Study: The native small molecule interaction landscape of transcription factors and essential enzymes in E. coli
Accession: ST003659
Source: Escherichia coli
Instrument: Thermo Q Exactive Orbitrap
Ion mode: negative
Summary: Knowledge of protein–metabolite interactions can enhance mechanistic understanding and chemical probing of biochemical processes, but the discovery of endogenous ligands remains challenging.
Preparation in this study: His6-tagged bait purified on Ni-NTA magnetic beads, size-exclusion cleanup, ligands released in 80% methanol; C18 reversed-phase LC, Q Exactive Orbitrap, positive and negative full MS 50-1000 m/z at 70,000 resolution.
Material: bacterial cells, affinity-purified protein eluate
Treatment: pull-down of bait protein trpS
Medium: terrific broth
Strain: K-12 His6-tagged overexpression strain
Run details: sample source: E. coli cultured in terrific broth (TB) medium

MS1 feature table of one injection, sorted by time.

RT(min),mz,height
4.70,202.952,1.4e4
4.72,165.058,1.1e5
4.72,215.164,1.6e4
4.75,150.956,1.3e4
4.77,152.985,1.7e4
4.79,182.008,4.1e4
4.79,204.087,1.8e4
4.79,389.181,1.4e4
4.81,165.003,2.5e4
4.81,186.981,2.1e4
4.81,233.190,1.5e4
4.81,181.013,1.4e4
4.81,305.124,1.2e4
4.83,285.207,2.9e4
4.83,188.100,1.5e4
4.83,118.941,1.4e4
4.83,134.046,1.2e4
4.85,196.061,3.7e4
4.85,405.213,1.8e4
4.85,215.009,1.4e4
4.92,137.096,1.6e4
4.94,242.103,1.6e4
4.94,134.023,1.2e4
4.96,245.139,1.4e4
4.98,155.946,5.9e4
4.98,194.939,4.2e4
4.98,156.943,3.9e4
4.98,201.149,2.3e4
4.98,150.956,1.7e4
4.98,234.932,1.7e4
4.98,307.139,1.7e4
5.00,125.899,1.1e5
5.00,174.954,7.1e4
5.00,315.181,2.6e4
5.00,302.985,2.2e4
5.00,359.171,2.1e4
5.00,317.124,1.7e4
5.00,219.050,1.7e4
5.00,371.171,1.6e4
5.00,205.034,1.3e4
5.02,225.185,1.6e4
5.02,285.170,1.5e4
5.02,171.846,1.5e4
5.02,341.288,1.4e4
5.06,275.149,1.9e4
5.06,297.170,1.9e4
5.06,187.115,1.9e4
5.06,209.118,1.6e4
5.09,341.160,2.3e4
5.09,166.992,2.2e4
5.09,162.048,1.9e4
5.09,269.077,1.8e4
5.09,221.117,1.5e4
5.11,173.956,1.0e5
5.11,208.934,4.6e4
5.11,155.030,4.5e4
5.11,118.997,3.7e4
5.11,180.841,3.1e4
5.11,368.870,2.6e4
5.11,158.992,2.1e4
5.11,196.894,2.1e4
5.11,169.069,1.7e4
5.11,233.066,1.6e4
5.11,269.175,1.6e4
5.11,405.212,1.5e4
5.11,221.066,1.4e4
5.11,257.066,1.3e4
5.13,350.860,9.5e4
5.13,176.935,4.4e4
5.13,290.893,3.8e4
5.13,270.903,3.4e4
5.13,171.977,3.2e4
5.13,178.843,3.0e4
5.13,195.050,2.5e4
5.13,391.197,2.2e4
5.13,157.013,1.5e4
5.15,217.853,6.9e4
5.15,256.846,4.5e4
5.15,343.176,1.8e4
5.15,194.988,1.8e4
5.15,249.097,1.7e4
5.15,109.028,1.5e4
5.17,200.173,2.5e4
5.17,137.096,2.1e4
5.17,225.185,1.4e4
5.19,207.050,2.5e4
5.19,162.981,1.8e4
5.19,256.155,1.7e4
5.19,340.794,1.5e4
5.19,167.107,1.4e4
5.21,342.101,4.2e4
5.21,214.858,3.1e4
5.21,135.047,2.2e4
5.21,138.909,2.0e4
5.21,139.050,2.0e4
5.21,162.913,1.5e4
5.23,119.052,1.1e5
5.23,125.899,8.1e4
5.23,240.087,5.3e4
5.23,201.039,2.0e4
